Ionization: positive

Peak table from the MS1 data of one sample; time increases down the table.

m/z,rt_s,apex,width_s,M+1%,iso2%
141.960,939,7.0e1,26,-,-
691.646,939,5.8e1,6,-,-
377.297,939,5.3e1,3,-,-
703.531,939,5.0e1,4,-,-
687.638,939,4.9e1,4,-,-
458.356,939,4.6e1,11,-,-
483.458,940,1.3e2,35,-,-
559.488,940,1.1e2,7,-,-
380.325,940,7.3e1,13,-,-
639.632,940,5.8e1,5,-,-
471.349,940,5.0e1,10,-,-
740.652,940,4.3e1,6,-,-
678.237,940,3.7e1,15,-,-
444.444,940,3.5e1,9,-,-
367.310,940,3.3e1,3,-,-
529.423,940,1.1e2,8,-,-
498.386,940,1.1e2,20,-,-
599.527,940,1.0e2,5,-,-
513.508,940,9.9e1,38,-,-
672.619,940,8.4e1,5,-,-
689.643,940,6.6e1,8,-,-
675.643,940,5.6e1,10,-,-
663.445,940,5.2e1,4,-,-
420.352,940,4.6e1,6,-,-
720.711,940,3.6e1,10,-,-
384.346,941,6.6e1,9,-,-
397.339,941,5.3e1,8,-,-
338.338,941,1.5e2,14,30,-
640.560,941,9.1e1,4,-,-
647.607,941,7.9e1,10,-,-
437.381,941,7.6e1,6,-,-
421.346,941,7.3e1,8,-,-
471.464,941,6.9e1,11,-,-
610.517,941,6.8e1,7,-,-
499.388,941,6.5e1,8,-,-
655.568,941,5.5e1,4,-,-
716.693,941,5.2e1,6,-,-
834.596,941,3.8e1,6,-,-
453.780,941,3.6e1,7,-,-
165.993,941,3.3e1,7,-,-
607.581,942,1.2e2,7,-,-
660.622,942,1.1e2,11,-,-
626.555,942,1.1e2,12,-,-
514.523,942,8.2e1,4,-,-
366.313,942,7.7e1,4,-,-
460.377,942,7.3e1,6,-,-
668.600,942,6.1e1,4,-,-
291.256,942,4.9e1,6,-,-
429.304,942,4.6e1,5,-,-
693.684,942,3.6e1,3,-,-
402.285,942,3.4e1,3,-,-
621.595,942,1.1e2,6,-,-
465.407,942,1.0e2,11,-,-
625.637,942,5.3e1,6,-,-
694.582,942,4.5e1,4,-,-
368.305,942,3.9e1,6,-,-
686.513,942,3.8e1,7,-,-
502.422,943,1.3e2,9,-,-
543.450,943,9.9e1,15,-,-
503.418,943,9.3e1,4,-,-
629.559,943,8.8e1,15,-,-
443.340,943,7.3e1,6,-,-
661.638,943,6.0e1,5,-,-
398.369,943,5.2e1,5,-,-
472.378,943,5.0e1,9,-,-
652.547,943,4.8e1,3,-,-
313.235,943,4.3e1,10,-,-
457.452,943,3.9e1,2,-,-
648.629,943,1.4e2,5,-,-
450.398,943,1.0e2,29,-,-
617.572,943,9.7e1,6,-,-
517.432,943,9.4e1,12,-,-
514.419,943,7.9e1,7,-,-
528.546,943,7.5e1,3,-,-
652.655,943,6.9e1,5,-,-
457.348,943,6.3e1,10,-,-
439.394,943,5.7e1,3,-,-
677.662,943,4.9e1,9,-,-
382.336,943,3.4e1,5,-,-
559.491,944,1.3e2,26,-,-
593.572,944,1.2e2,3,-,-
462.396,944,1.1e2,29,-,-
555.559,944,1.0e2,24,-,-
415.298,944,5.0e1,16,-,-
494.808,944,4.2e1,11,-,-
286.908,944,3.8e1,3,-,-
500.501,944,7.5e1,5,-,-
665.657,944,6.2e1,6,-,-
611.620,944,5.8e1,4,-,-
663.459,944,5.1e1,3,-,-
541.534,945,1.2e2,4,-,-
654.581,945,8.8e1,5,-,-
463.394,945,8.6e1,12,-,-
442.429,945,6.8e1,8,-,-
486.386,945,5.9e1,3,-,-
728.534,945,3.8e1,5,-,-
788.577,945,3.3e1,4,-,-
542.443,945,1.5e2,9,-,-
541.540,945,1.4e2,47,-,-
638.640,945,1.1e2,7,-,-
